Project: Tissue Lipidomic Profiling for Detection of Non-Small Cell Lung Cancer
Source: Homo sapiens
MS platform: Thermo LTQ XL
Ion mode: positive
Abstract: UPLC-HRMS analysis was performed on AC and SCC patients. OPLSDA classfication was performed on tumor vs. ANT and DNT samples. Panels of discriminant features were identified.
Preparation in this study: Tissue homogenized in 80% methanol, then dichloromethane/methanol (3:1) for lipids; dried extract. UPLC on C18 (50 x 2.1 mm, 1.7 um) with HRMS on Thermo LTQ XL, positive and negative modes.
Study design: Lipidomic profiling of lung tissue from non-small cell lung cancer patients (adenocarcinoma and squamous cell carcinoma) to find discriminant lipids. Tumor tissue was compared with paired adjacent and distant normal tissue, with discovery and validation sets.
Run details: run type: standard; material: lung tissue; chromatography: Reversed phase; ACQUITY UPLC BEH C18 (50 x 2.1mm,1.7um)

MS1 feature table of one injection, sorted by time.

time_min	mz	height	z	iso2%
15.30	853.6670	2.6e5	1	-
15.30	904.7320	2.0e5	-	-
15.30	476.3066	1.6e5	-	-
15.30	364.9165	1.5e5	-	-
15.30	136.0758	1.4e5	-	-
15.30	285.1373	1.4e5	-	-
15.31	265.1953	1.6e5	-	-
15.31	435.3275	1.4e5	-	-
15.31	183.1016	1.3e5	-	-
15.33	722.6448	2.7e5	-	-
15.33	116.1073	2.4e5	-	-
15.33	766.6488	1.7e5	-	-
15.33	195.1856	1.3e5	-	-
15.35	121.1262	3.9e5	-	-
15.35	374.3028	2.4e5	-	-
15.35	731.6524	2.0e5	-	-
15.35	174.1277	2.0e5	-	-
15.35	172.1525	1.9e5	-	-
15.35	546.4879	1.5e5	-	-
15.37	1027.5512	3.2e5	-	-
15.37	210.1100	1.8e5	-	-
15.37	858.7552	1.7e5	-	-
15.37	772.2735	1.3e5	-	-
15.39	332.3312	1.7e5	-	-
15.39	177.1022	1.6e5	-	-
15.39	365.2974	1.4e5	-	-
15.41	1002.8324	3.5e5	-	-
15.41	976.8160	2.4e5	1	-
15.43	924.7852	3.0e5	1	-
15.43	311.2388	1.6e5	-	-
15.43	445.2874	1.6e5	-	-
15.43	429.3884	1.6e5	-	-
15.45	756.7200	4.7e5	1	-
15.45	868.6864	3.5e5	-	-
15.45	311.1640	1.8e5	-	-
15.45	237.0913	1.7e5	-	-
15.45	709.6450	1.6e5	-	-
15.45	327.0781	1.4e5	-	-
15.45	157.1223	1.4e5	-	-
15.45	263.1100	1.3e5	-	-
